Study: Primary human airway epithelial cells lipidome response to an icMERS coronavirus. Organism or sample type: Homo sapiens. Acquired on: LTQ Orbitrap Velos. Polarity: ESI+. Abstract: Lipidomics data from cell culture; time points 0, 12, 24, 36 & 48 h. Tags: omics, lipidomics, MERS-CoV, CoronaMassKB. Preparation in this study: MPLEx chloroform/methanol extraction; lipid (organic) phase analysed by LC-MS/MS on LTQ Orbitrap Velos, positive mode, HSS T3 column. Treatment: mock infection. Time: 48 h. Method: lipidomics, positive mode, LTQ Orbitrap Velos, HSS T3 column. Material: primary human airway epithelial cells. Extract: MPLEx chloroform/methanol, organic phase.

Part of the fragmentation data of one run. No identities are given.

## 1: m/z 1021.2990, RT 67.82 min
408.4462 (244), 436.4868 (160), 468.7065 (444), 469.7074 (445), 552.7999 (771), 553.8218 (581), 585.6747 (262), 613.7799 (999), 614.8640 (230), 630.8046 (488), 656.6450 (297), 658.6920 (463), 664.0658 (210), 755.0156 (161), 961.1101 (266), 977.6934 (208), 1003.1741 (394), 1004.3132 (479)

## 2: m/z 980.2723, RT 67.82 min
149.0445 (664), 167.0550 (277), 221.0839 (696), 225.0424 (574), 239.0943 (450), 281.0503 (555), 285.0089 (354), 295.1024 (55), 299.0609 (949), 341.0168 (421), 344.9755 (192), 355.0691 (829), 359.0275 (999), 400.9834 (98), 415.0354 (396), 418.9940 (93), 429.0877 (237), 475.0011 (74)

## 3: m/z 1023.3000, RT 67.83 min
408.4080 (352), 559.6006 (288), 561.6747 (524), 613.6819 (330), 711.7977 (301), 754.6084 (301), 782.7791 (532), 796.1692 (478), 874.6068 (322), 888.7067 (268), 964.1527 (377), 964.9524 (439), 978.9734 (277), 980.4277 (297), 1005.1234 (999), 1006.3301 (657), 1007.2142 (278), 1014.6333 (295)

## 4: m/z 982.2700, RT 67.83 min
149.0445 (999), 167.0552 (352), 221.0839 (661), 222.0843 (134), 225.0424 (582), 226.0430 (138), 239.0944 (383), 281.0505 (456), 285.0086 (488), 299.0610 (825), 300.0619 (250), 301.0583 (205), 341.0162 (222), 344.9749 (254), 355.0690 (277), 359.0275 (610), 360.0279 (244), 361.0248 (242)

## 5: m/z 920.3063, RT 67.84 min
149.0444 (606), 167.0550 (245), 207.0307 (21), 209.0109 (46), 221.0837 (999), 225.0422 (976), 227.0214 (60), 239.0941 (620), 281.0501 (295), 285.0089 (42), 295.1021 (300), 299.0607 (528), 313.1129 (53), 355.0688 (149), 359.0277 (37), 369.1209 (110)

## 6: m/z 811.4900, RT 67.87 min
184.1311 (31), 307.2443 (26), 340.0246 (141), 341.0973 (78), 342.1694 (26), 434.3470 (53), 435.4974 (999), 437.5330 (918), 438.3159 (70), 527.7624 (22), 538.6166 (61), 604.6995 (28), 634.6108 (24), 726.6387 (25), 752.8434 (81), 775.8212 (27), 793.9229 (214), 794.5795 (246)

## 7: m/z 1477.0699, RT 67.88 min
601.5856 (480), 602.6888 (247), 849.5820 (236), 850.5753 (247), 855.5955 (612), 856.6036 (302), 873.6626 (999), 874.7150 (864), 875.6272 (928), 876.5974 (405), 877.5736 (495), 881.6151 (317), 882.5762 (431), 899.7040 (690), 900.7136 (493), 901.6886 (536), 902.6957 (428), 903.6257 (280)

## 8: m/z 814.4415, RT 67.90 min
184.0837 (999), 208.0604 (89), 392.4210 (186), 517.6259 (108), 519.6565 (197), 543.6922 (116), 545.6519 (210), 547.6338 (104), 571.7623 (159), 573.7672 (172), 599.7629 (105), 629.6964 (967), 727.7430 (81), 756.9917 (109), 779.7939 (125), 795.9622 (564), 796.9441 (453), 797.8667 (439)

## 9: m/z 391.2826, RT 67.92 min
71.0988 (129), 113.0969 (331), 148.9727 (936), 166.9853 (217), 260.9971 (246), 279.1295 (999), 373.4286 (32)

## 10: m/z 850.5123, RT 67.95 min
575.6661 (152), 576.6000 (999), 577.6647 (94), 578.8123 (66), 677.7423 (81), 748.9095 (64), 763.6461 (250), 791.1556 (212), 791.9425 (145), 792.9049 (107), 793.7872 (74), 794.8718 (115), 807.8361 (92), 809.0542 (71), 815.6614 (227), 832.3655 (248), 833.0695 (319), 833.9397 (226)

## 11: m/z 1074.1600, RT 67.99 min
487.4733 (721), 488.4424 (147), 490.3769 (999), 514.5125 (137), 522.6997 (477), 524.7708 (90), 550.7274 (240), 552.7766 (513), 601.9081 (74), 605.9258 (99), 710.8467 (80), 716.9117 (149), 933.2847 (73), 1014.0107 (187), 1015.2043 (107), 1056.0913 (411), 1057.1421 (197), 1074.1520 (792)

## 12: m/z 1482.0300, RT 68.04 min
603.6587 (269), 604.6646 (375), 605.6749 (144), 859.6427 (32), 860.6367 (49), 861.6315 (21), 877.6886 (640), 878.6627 (999), 879.6624 (454)

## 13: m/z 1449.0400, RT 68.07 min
603.8536 (111), 826.7954 (105), 827.5691 (150), 845.6067 (136), 846.6864 (162), 848.5647 (147), 853.6523 (177), 855.6331 (496), 856.6350 (198), 872.6042 (137), 873.5608 (999), 874.6241 (575), 875.6392 (137), 876.6033 (258), 882.8994 (231), 899.7662 (102), 900.6162 (201), 1430.6217 (211)

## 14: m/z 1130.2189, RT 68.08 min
501.4920 (46), 543.7298 (38), 552.7408 (910), 553.5994 (48), 569.6682 (30), 576.7257 (26), 577.7787 (39), 578.7615 (999), 579.6569 (32), 1112.1837 (66), 1113.2866 (32)

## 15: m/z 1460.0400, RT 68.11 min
575.6899 (417), 737.6420 (423), 853.6183 (570), 857.4015 (630), 866.9851 (352), 867.6663 (506), 870.6688 (348), 871.5619 (443), 875.0144 (390), 885.6879 (873), 897.8521 (439), 900.7469 (397), 1115.0801 (319), 1217.9885 (322), 1376.1008 (472), 1400.5150 (383), 1442.1959 (999), 1442.8085 (357)

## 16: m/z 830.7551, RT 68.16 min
184.0768 (184), 577.5267 (165), 578.5305 (93), 579.3915 (176), 619.4684 (129), 645.7563 (448), 689.7640 (463), 713.9021 (89), 723.5723 (77), 771.0005 (133), 772.9515 (157), 774.0132 (128), 784.9865 (73), 786.8691 (132), 794.8373 (98), 799.0076 (118), 812.9479 (999), 813.9980 (307)

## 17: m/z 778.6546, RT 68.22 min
731.6991 (51), 743.1240 (97), 743.7744 (999), 744.7007 (23), 760.2468 (24), 760.9591 (157), 761.7979 (191)

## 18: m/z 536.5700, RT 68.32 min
296.3305 (58), 297.3339 (73), 536.5690 (999)

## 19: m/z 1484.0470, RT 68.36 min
604.8177 (220), 605.7346 (320), 606.7278 (325), 607.6899 (240), 865.6122 (240), 877.9602 (259), 878.7721 (254), 879.7377 (694), 880.6857 (599), 881.6963 (999), 882.6892 (233), 891.5842 (335), 1231.0365 (210), 1315.8907 (289), 1427.1266 (253), 1449.7434 (202), 1466.5958 (350), 1467.2581 (298)

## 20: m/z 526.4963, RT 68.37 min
268.2995 (6), 269.3031 (7), 296.3304 (6), 297.3336 (8), 507.5682 (8), 511.4702 (7), 526.4966 (999)

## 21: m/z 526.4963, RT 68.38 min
507.6986 (999), 508.7397 (564)

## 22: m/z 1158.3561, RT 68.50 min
237.1419 (247), 281.0623 (138), 312.1601 (162), 548.4606 (174), 552.7748 (327), 574.5112 (999), 598.7025 (242), 599.6931 (254), 600.6988 (127), 606.8295 (299), 607.7878 (453), 608.6912 (125), 907.7463 (183), 1099.1694 (164), 1127.5394 (182), 1129.7312 (175), 1141.2686 (451), 1142.0859 (179)

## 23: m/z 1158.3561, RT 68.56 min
237.1253 (121), 518.5585 (114), 552.9037 (182), 556.4259 (143), 570.6854 (111), 571.6327 (347), 572.6049 (126), 574.6005 (406), 598.6699 (151), 599.7858 (200), 606.8529 (999), 903.6377 (126), 906.8079 (192), 1098.5897 (299), 1122.7609 (166), 1140.3442 (501), 1141.2911 (308), 1142.2676 (131)

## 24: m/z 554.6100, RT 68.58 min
535.8631 (999), 536.8574 (58)

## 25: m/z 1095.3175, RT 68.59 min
490.4178 (345), 491.4358 (354), 508.5227 (235), 536.4285 (181), 604.6472 (260), 605.8458 (187), 616.8350 (179), 731.9926 (306), 733.7135 (242), 757.8013 (552), 903.4248 (184), 968.4830 (230), 1036.1185 (469), 1038.0472 (279), 1060.3322 (272), 1078.0299 (999), 1078.6620 (486), 1079.3135 (230)

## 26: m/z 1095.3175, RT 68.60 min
490.5217 (999), 491.4042 (209), 492.4699 (205), 506.6007 (79), 507.5691 (212), 518.5247 (197), 533.6467 (108), 546.5000 (129), 603.7095 (434), 604.6874 (104), 757.9108 (92), 1002.2501 (96), 1035.2925 (163), 1037.1104 (164), 1056.7366 (84), 1065.6813 (94), 1077.2897 (628), 1078.2380 (234)

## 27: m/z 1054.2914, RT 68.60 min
149.0444 (935), 167.0548 (366), 221.0838 (839), 222.0849 (157), 225.0425 (635), 239.0943 (501), 281.0498 (475), 282.0506 (149), 285.0086 (430), 299.0607 (893), 300.0620 (265), 341.0153 (262), 344.9750 (189), 355.0691 (999), 356.0696 (562), 359.0273 (662), 360.0283 (289), 415.0342 (283)

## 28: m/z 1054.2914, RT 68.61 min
149.0445 (886), 167.0548 (344), 209.0109 (53), 221.0838 (750), 225.0423 (744), 239.0943 (480), 281.0502 (529), 283.0294 (73), 285.0088 (696), 299.0607 (999), 324.9855 (48), 341.0167 (254), 344.9751 (333), 355.0688 (461), 359.0274 (677), 400.9833 (165), 415.0353 (132), 418.9936 (160)

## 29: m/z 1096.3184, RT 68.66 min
485.5121 (149), 492.4441 (131), 495.4865 (137), 498.4916 (133), 512.5667 (759), 521.8332 (169), 760.7784 (252), 810.0396 (138), 858.9822 (143), 940.0702 (159), 980.2438 (204), 1010.2643 (134), 1013.9366 (134), 1038.1343 (774), 1041.3652 (163), 1062.2758 (142), 1080.3279 (999), 1081.3409 (866)

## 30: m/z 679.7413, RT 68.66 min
95.0848 (512), 97.1013 (714), 103.8920 (421), 106.9028 (647), 109.1007 (724), 118.9943 (487), 259.9964 (485), 312.3232 (543), 350.7212 (442), 353.3917 (541), 356.3856 (866), 366.3724 (999), 385.4002 (473), 391.4530 (542), 393.3373 (500), 463.3599 (501), 504.4750 (454), 661.7029 (684)

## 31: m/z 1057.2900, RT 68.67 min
149.0444 (999), 167.0551 (400), 221.0835 (947), 222.0842 (329), 225.0423 (727), 239.0943 (521), 281.0504 (442), 282.0505 (275), 285.0087 (452), 299.0605 (927), 300.0616 (449), 301.0574 (290), 341.0182 (253), 355.0685 (834), 356.0689 (609), 357.0661 (542), 359.0280 (543), 360.0283 (337)

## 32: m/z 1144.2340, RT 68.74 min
540.5380 (173), 552.7434 (350), 556.5245 (183), 557.6818 (366), 566.7607 (393), 578.7148 (364), 583.5535 (199), 585.5117 (200), 592.9573 (486), 639.4582 (194), 735.6691 (201), 891.6185 (896), 892.7186 (999), 1026.0762 (256), 1108.1975 (299), 1109.8466 (218), 1126.0861 (570), 1135.0900 (227)

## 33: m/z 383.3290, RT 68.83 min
106.9924 (42), 135.1636 (41), 157.0581 (137), 189.2025 (40), 191.2370 (38), 239.2686 (35), 247.3081 (152), 253.2874 (56), 257.3164 (62), 285.3466 (37), 309.2286 (39), 323.3111 (56), 325.2551 (56), 327.1208 (133), 341.2848 (47), 347.3760 (46), 365.3787 (999), 366.2882 (100)

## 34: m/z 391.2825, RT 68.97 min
113.1081 (355), 149.0119 (962), 167.0176 (211), 260.1425 (34), 261.1103 (163), 279.1886 (999), 373.3762 (30)

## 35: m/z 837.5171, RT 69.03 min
340.0936 (124), 463.5609 (999), 818.5251 (20), 819.9736 (77), 820.6318 (102)

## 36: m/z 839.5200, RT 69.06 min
340.0703 (90), 342.0641 (50), 447.5281 (272), 465.5482 (408), 632.7820 (32), 754.6677 (92), 761.5709 (51), 762.6425 (527), 774.7220 (80), 780.1012 (52), 780.8643 (51), 791.8728 (46), 792.6895 (999), 793.5997 (30), 794.6239 (33), 803.9838 (39), 821.8685 (174), 822.7712 (214)

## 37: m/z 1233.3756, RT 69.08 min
311.1271 (280), 534.8645 (216), 549.6296 (212), 621.7346 (436), 622.5532 (256), 645.7153 (405), 655.5162 (324), 721.8100 (231), 786.7886 (366), 957.4453 (219), 1174.9535 (337), 1176.4382 (205), 1191.5094 (281), 1200.4773 (208), 1201.8994 (214), 1205.1173 (246), 1216.2523 (999), 1217.2841 (796)

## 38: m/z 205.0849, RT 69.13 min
95.0889 (52), 105.1247 (75), 119.1474 (200), 131.0731 (38), 134.0929 (48), 135.0900 (78), 146.0335 (119), 146.9555 (125), 148.1703 (254), 149.0085 (999), 149.9151 (72), 158.1904 (33), 162.0503 (87), 163.0228 (618), 163.9916 (736), 187.0793 (521), 188.1056 (180)

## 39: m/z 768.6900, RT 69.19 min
468.5443 (137), 469.5233 (117), 494.5804 (273), 495.5537 (612), 496.5563 (937), 497.5516 (999), 521.6271 (144), 522.5833 (447), 523.5893 (745), 524.5798 (282), 525.5503 (341), 550.6083 (205), 551.5741 (336), 627.6211 (389), 709.6366 (137), 712.7609 (91), 750.6719 (187), 751.7698 (238)

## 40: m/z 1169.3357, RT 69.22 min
566.8325 (336), 584.4911 (228), 585.7205 (394), 779.6959 (366), 815.0670 (325), 846.5330 (219), 995.1637 (243), 1054.6255 (219), 1060.2111 (257), 1082.4609 (288), 1094.3053 (330), 1101.3483 (252), 1110.4955 (521), 1113.2430 (276), 1134.3630 (316), 1139.1747 (264), 1152.3763 (999), 1153.2454 (590)

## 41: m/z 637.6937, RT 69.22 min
109.1003 (50), 202.9540 (31), 241.9151 (27), 259.2052 (60), 300.3246 (53), 301.3312 (33), 328.3575 (48), 329.3618 (55), 352.3922 (33), 357.3892 (39), 416.1804 (35), 503.4458 (29), 547.3559 (32), 556.3203 (27), 591.6250 (218), 625.1589 (35), 637.7017 (999)

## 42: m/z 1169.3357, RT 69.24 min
504.6128 (117), 508.2092 (110), 523.6572 (147), 540.5882 (102), 560.3745 (104), 566.6039 (353), 582.5379 (188), 590.8585 (115), 912.7053 (101), 1027.8140 (113), 1061.9027 (137), 1109.1804 (196), 1110.2311 (229), 1110.8954 (191), 1126.2158 (106), 1151.2751 (999), 1152.2321 (470), 1153.9813 (142)

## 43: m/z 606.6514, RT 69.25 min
270.3238 (24), 284.3239 (730), 285.0943 (21), 300.3514 (37), 312.3518 (56), 326.3700 (56), 340.3925 (999), 341.2154 (30), 356.4320 (47), 588.7682 (101), 589.7178 (27)

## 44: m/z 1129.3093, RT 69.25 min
267.0738 (107), 281.1519 (308), 283.1210 (256), 324.9481 (146), 341.0665 (377), 355.1148 (999), 356.1210 (310), 357.2143 (275), 429.1740 (777), 430.1400 (415), 431.1974 (542), 503.3178 (258), 504.2177 (110), 550.7502 (126), 552.7977 (128), 578.9194 (188), 1097.4220 (145), 1113.4221 (283)

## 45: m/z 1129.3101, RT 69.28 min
249.0491 (87), 251.0559 (61), 281.1821 (292), 282.0199 (141), 325.1006 (140), 341.1360 (275), 342.0536 (87), 355.1467 (751), 356.1731 (240), 416.1751 (74), 429.1444 (999), 430.1580 (333), 503.1174 (200), 504.2882 (163), 577.1554 (57), 578.2315 (74), 1096.2805 (173), 1112.3943 (325)

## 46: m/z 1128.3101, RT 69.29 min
250.9874 (47), 267.0044 (102), 281.0465 (254), 325.0171 (97), 326.8430 (21), 341.1098 (348), 355.1010 (738), 369.1840 (43), 429.1619 (999), 503.2196 (278), 546.5045 (31), 577.3566 (41), 595.6799 (22), 651.2509 (22), 872.8464 (25), 1095.2520 (67), 1110.5183 (53), 1111.4819 (166)

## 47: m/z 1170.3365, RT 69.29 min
546.5720 (861), 557.6932 (226), 561.5311 (314), 580.7712 (288), 585.6884 (999), 590.6046 (307), 597.4873 (385), 611.6033 (446), 668.3383 (240), 709.8722 (252), 807.8015 (332), 831.7637 (349), 919.6510 (884), 920.6127 (420), 1070.2515 (225), 1131.2958 (489), 1154.3502 (958), 1155.5337 (489)

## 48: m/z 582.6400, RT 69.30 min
353.6656 (64), 563.9484 (999), 564.8919 (49)

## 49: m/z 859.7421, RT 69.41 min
577.4963 (69), 590.7433 (85), 603.6359 (74), 674.8239 (242), 772.6385 (83), 773.7836 (69), 798.1177 (66), 799.9863 (198), 802.0627 (98), 813.8431 (65), 817.8386 (61), 823.7203 (84), 824.9226 (68), 828.0435 (64), 829.9547 (93), 841.8193 (999), 842.9156 (182), 848.0161 (57)

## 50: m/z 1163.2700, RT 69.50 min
580.6371 (336), 581.6400 (993), 582.6439 (999), 583.6472 (342)

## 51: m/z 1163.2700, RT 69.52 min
580.8016 (319), 581.7861 (963), 582.7694 (999), 583.7599 (349)

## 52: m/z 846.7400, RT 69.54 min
546.5999 (144), 547.5745 (275), 548.5739 (441), 549.5748 (467), 550.5905 (53), 573.6146 (162), 574.6287 (522), 575.6205 (660), 576.5908 (175), 577.6001 (218), 600.6552 (60), 601.6265 (132), 602.6203 (104), 603.6235 (176), 661.7618 (106), 811.8600 (170), 829.1344 (111), 829.8777 (999)

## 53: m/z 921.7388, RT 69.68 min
552.7242 (155), 580.8567 (200), 598.6592 (194), 599.5903 (303), 600.6107 (499), 601.6971 (119), 602.6766 (280), 623.6857 (160), 624.7108 (192), 625.7318 (122), 626.6891 (258), 652.6864 (134), 886.9828 (136), 888.7975 (102), 889.9845 (137), 903.0609 (135), 903.9655 (392), 904.8923 (999)

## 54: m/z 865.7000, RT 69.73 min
95.0852 (47), 109.1010 (46), 121.1011 (27), 123.1165 (34), 135.1164 (36), 149.1322 (44), 161.1321 (19), 163.1477 (25), 175.1476 (25), 177.1633 (24), 189.1635 (29), 196.0726 (73), 197.0803 (935), 198.0837 (302), 199.0853 (43), 235.0959 (31), 237.1120 (28), 865.6948 (999)

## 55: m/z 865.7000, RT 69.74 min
197.0488 (999), 198.0092 (420), 237.0798 (140), 667.7391 (202), 668.8088 (296), 669.7766 (228), 714.6621 (179), 715.6846 (209), 741.7629 (152), 755.8483 (134), 780.7336 (175), 782.8309 (200), 783.7999 (385), 809.7965 (257), 833.9061 (630), 834.9050 (293), 847.8539 (450), 850.8011 (171)

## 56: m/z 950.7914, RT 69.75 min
493.5226 (132), 509.5070 (59), 521.4798 (83), 580.7841 (999), 581.7732 (544), 603.6353 (161), 669.7108 (43), 763.8744 (65), 774.8405 (62), 791.7615 (103), 865.7764 (179), 890.7466 (47), 891.8783 (121), 892.9077 (78), 916.1305 (71), 932.0768 (112), 933.1034 (318), 934.0227 (86)

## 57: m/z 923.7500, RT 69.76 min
552.8176 (62), 553.7881 (54), 581.8793 (62), 602.6739 (55), 608.4744 (64), 622.8196 (107), 651.0295 (54), 681.8994 (59), 838.8965 (229), 864.0311 (95), 865.2736 (240), 865.8969 (999), 879.4032 (51), 888.9473 (57), 891.9161 (87), 905.1255 (127), 906.1184 (447), 906.9237 (254)

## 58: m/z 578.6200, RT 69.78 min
560.7252 (999), 561.7629 (427)

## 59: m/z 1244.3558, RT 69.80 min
580.8545 (211), 616.6271 (999), 641.6453 (414), 642.6506 (516), 665.2043 (222), 665.9080 (467), 668.7547 (239), 683.8759 (367), 686.7964 (169), 695.7169 (197), 970.2727 (211), 1113.1853 (201), 1127.3334 (208), 1156.9504 (252), 1160.5992 (184), 1185.2758 (300), 1227.4425 (942), 1228.5424 (381)

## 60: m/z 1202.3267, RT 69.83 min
281.1084 (395), 282.0485 (92), 325.1339 (125), 326.0118 (97), 341.1134 (239), 342.0776 (209), 355.1650 (652), 356.1269 (323), 369.2697 (82), 429.1041 (999), 430.1582 (457), 503.1893 (562), 504.2585 (213), 616.6548 (211), 641.5955 (89), 1169.3009 (89), 1185.8101 (109), 1186.5466 (102)

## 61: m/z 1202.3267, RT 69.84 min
251.0451 (53), 267.0140 (81), 280.9839 (413), 295.1346 (47), 325.0692 (75), 341.0859 (329), 355.0786 (664), 355.9978 (42), 369.0988 (106), 415.1057 (64), 429.1227 (999), 503.1326 (687), 577.0524 (76), 616.4706 (109), 617.6231 (50), 641.7809 (117), 1169.3789 (175), 1185.1842 (138)

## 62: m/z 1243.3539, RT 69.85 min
613.5602 (131), 628.5080 (150), 636.4794 (149), 638.7473 (131), 639.5839 (136), 640.5761 (240), 655.6393 (141), 656.8636 (229), 668.6755 (135), 680.6266 (201), 761.0643 (177), 904.9865 (128), 1159.1968 (319), 1183.7538 (260), 1207.1958 (258), 1210.1444 (130), 1225.4252 (999), 1226.1588 (469)

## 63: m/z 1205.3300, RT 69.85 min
281.1461 (553), 282.2363 (413), 341.1611 (649), 343.2229 (252), 355.1358 (688), 356.1710 (787), 357.1287 (552), 429.1902 (912), 430.2452 (932), 431.2632 (999), 432.2562 (241), 503.3308 (622), 504.3400 (656), 505.2679 (362), 506.3705 (296), 617.4886 (235), 1172.4469 (384), 1188.1873 (506)

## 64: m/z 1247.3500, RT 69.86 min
636.6809 (589), 642.9242 (815), 644.6908 (818), 646.6904 (541), 656.7509 (487), 665.7095 (540), 686.8073 (893), 687.6943 (888), 886.8529 (924), 908.1849 (802), 925.2836 (574), 965.7378 (999), 1020.0217 (831), 1163.2783 (559), 1183.1545 (859), 1229.5508 (918), 1230.4276 (775), 1238.4271 (640)

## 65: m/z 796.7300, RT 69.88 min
495.5611 (181), 496.5568 (571), 497.5547 (520), 521.5595 (125), 522.5886 (367), 523.5685 (506), 524.5536 (365), 525.5778 (407), 549.6200 (179), 550.6030 (781), 551.5798 (999), 552.5179 (26), 577.6108 (45), 578.7684 (171), 579.6440 (260), 763.6892 (21), 778.8408 (29), 779.8213 (250)

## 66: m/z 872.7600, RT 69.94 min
547.6185 (91), 548.6098 (195), 549.6176 (204), 572.6056 (128), 573.6079 (232), 574.6307 (196), 575.6481 (309), 576.6411 (315), 577.6378 (357), 599.5988 (64), 600.6362 (119), 601.6748 (287), 602.6584 (464), 603.6554 (648), 604.6837 (67), 837.9130 (155), 855.2572 (150), 855.9259 (999)

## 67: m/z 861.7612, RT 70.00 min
550.5710 (121), 562.6699 (182), 563.6815 (170), 564.6628 (306), 575.6934 (323), 576.5192 (167), 588.7254 (162), 589.7387 (131), 590.6859 (251), 591.7245 (238), 605.7023 (182), 633.7238 (126), 774.6230 (152), 801.8380 (219), 803.9934 (230), 805.9786 (128), 843.9642 (885), 844.9136 (999)

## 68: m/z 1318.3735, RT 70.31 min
605.7155 (714), 608.8079 (431), 623.8835 (602), 741.7609 (530), 878.8953 (594), 883.0879 (767), 897.2697 (481), 1032.7509 (620), 1041.1498 (554), 1059.4554 (869), 1234.9341 (999), 1250.6403 (785), 1257.5464 (943), 1260.1453 (749), 1277.5557 (453), 1284.6267 (953), 1301.4675 (529), 1318.3909 (446)

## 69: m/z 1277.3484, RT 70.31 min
281.0244 (469), 282.1833 (187), 283.0256 (156), 324.9879 (152), 341.0938 (325), 355.0691 (999), 356.1796 (172), 357.1625 (401), 429.1930 (694), 430.2503 (391), 431.2047 (268), 503.1266 (307), 504.1675 (243), 505.2256 (176), 577.0387 (100), 1245.4308 (235), 1261.3652 (101), 1272.5023 (126)

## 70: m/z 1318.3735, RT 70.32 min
516.5710 (192), 630.5533 (132), 663.6210 (133), 694.6983 (115), 742.8049 (210), 813.8116 (236), 981.3099 (243), 1052.3223 (398), 1109.4998 (240), 1125.0945 (644), 1186.2271 (211), 1194.5754 (260), 1198.4866 (189), 1230.6608 (133), 1258.5172 (363), 1286.4220 (238), 1299.4323 (246), 1300.3475 (999)

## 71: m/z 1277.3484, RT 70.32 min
267.0613 (103), 281.0055 (458), 282.0688 (195), 325.0283 (127), 326.9539 (135), 341.1038 (414), 355.0610 (999), 356.1217 (541), 399.0519 (109), 415.0748 (76), 429.1346 (970), 430.1120 (468), 503.2107 (346), 504.2201 (469), 1020.8658 (107), 1022.3363 (126), 1244.6453 (197), 1260.5131 (99)

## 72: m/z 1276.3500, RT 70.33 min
265.0169 (40), 267.0226 (83), 281.0013 (296), 295.0814 (28), 325.0262 (118), 327.0158 (67), 339.2426 (30), 341.0463 (405), 355.0539 (826), 369.2071 (66), 415.0890 (57), 429.1242 (999), 503.1256 (620), 577.2184 (71), 1241.3402 (57), 1243.5051 (59), 1258.3920 (31), 1259.4590 (62)

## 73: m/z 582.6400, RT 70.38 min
268.2997 (331), 269.3031 (302), 296.3308 (559), 297.3341 (666), 298.3375 (66), 300.3256 (62), 301.3293 (72), 324.3620 (508), 325.3655 (701), 326.3688 (78), 328.3571 (59), 329.3603 (76), 352.3934 (219), 353.3968 (381), 354.3996 (46), 563.6315 (774), 564.6351 (202), 582.6456 (999)

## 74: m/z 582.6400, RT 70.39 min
563.9122 (999), 564.7985 (85)
